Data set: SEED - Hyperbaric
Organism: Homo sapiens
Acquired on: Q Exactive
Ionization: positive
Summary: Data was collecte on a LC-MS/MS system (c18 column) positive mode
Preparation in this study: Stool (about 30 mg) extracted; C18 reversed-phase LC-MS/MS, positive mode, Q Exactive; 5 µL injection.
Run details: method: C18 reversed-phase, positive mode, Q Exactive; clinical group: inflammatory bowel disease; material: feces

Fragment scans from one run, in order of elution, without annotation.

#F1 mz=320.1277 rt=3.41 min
mz, rel_int
184.076, 100
185.079, 8
226.086, 16
320.128, 20

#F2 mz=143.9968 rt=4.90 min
mz, rel_int
56.965, 13
70.013, 11
79.018, 100
84.960, 45
88.023, 64
97.028, 4
102.970, 12
120.981, 6
121.966, 15
122.019, 8

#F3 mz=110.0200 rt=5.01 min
mz, rel_int
56.965, 4
72.937, 3
77.999, 6
86.006, 3
87.004, 100
88.004, 3
96.009, 11

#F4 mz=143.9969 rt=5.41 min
mz, rel_int
56.965, 13
62.929, 5
70.013, 13
79.018, 100
84.960, 34
88.023, 64
102.970, 8
120.981, 4
121.966, 31
122.019, 6

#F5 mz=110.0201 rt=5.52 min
mz, rel_int
72.937, 3
77.999, 5
86.006, 3
87.004, 100
88.004, 4
96.009, 11

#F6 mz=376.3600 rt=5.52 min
mz, rel_int
58.066, 4
90.977, 4
91.054, 4
119.086, 100
256.263, 15
376.358, 58

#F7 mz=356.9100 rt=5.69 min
mz, rel_int
90.977, 100
220.935, 59
288.922, 21

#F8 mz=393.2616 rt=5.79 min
mz, rel_int
57.071, 4
64.978, 4
149.024, 25
150.027, 10
393.262, 100

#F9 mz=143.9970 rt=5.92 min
mz, rel_int
56.965, 13
62.929, 5
70.013, 11
79.018, 100
84.960, 22
88.023, 62
102.970, 6
121.966, 29
122.019, 3

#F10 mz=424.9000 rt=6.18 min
mz, rel_int
90.977, 100
220.935, 64
288.922, 34

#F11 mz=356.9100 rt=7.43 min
mz, rel_int
90.977, 100
220.935, 58
288.922, 19

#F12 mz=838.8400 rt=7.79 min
mz, rel_int
90.977, 33
158.964, 50
226.952, 100
362.928, 15
404.993, 3
430.915, 5
529.345, 3
826.578, 3

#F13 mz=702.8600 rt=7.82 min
mz, rel_int
73.029, 5
89.060, 18
90.977, 38
133.086, 7
158.964, 53
177.112, 5
226.952, 100
362.927, 13

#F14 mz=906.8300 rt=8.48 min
mz, rel_int
90.977, 33
158.964, 51
226.952, 100
232.911, 3
362.926, 16
430.915, 7
724.246, 4

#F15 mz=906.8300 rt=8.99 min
mz, rel_int
90.977, 33
158.965, 65
226.952, 100
311.130, 5
328.752, 5
362.929, 10
365.669, 5
430.918, 5
702.675, 5
712.688, 5

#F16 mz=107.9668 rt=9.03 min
mz, rel_int
52.709, 73
66.970, 79
68.834, 86
78.201, 92
101.310, 100

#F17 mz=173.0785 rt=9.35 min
mz, rel_int
86.096, 23
101.939, 6
130.061, 29
173.078, 100

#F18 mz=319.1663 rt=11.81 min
mz, rel_int
63.040, 1
82.945, 5
90.977, 3
126.027, 1
182.895, 15
319.167, 100

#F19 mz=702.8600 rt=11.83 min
mz, rel_int
90.977, 52
158.964, 60
226.952, 100
294.938, 4
362.927, 15

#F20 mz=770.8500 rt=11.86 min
mz, rel_int
90.977, 53
158.964, 55
226.952, 100
294.939, 3
362.926, 15
430.912, 6

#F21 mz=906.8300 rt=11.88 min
mz, rel_int
90.977, 37
158.964, 44
226.952, 100
294.937, 5
362.927, 18
430.915, 9

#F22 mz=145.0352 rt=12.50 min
mz, rel_int
56.965, 4
62.929, 5
84.960, 100
97.008, 3
102.970, 24
103.956, 3
120.981, 13
121.966, 31
122.019, 36
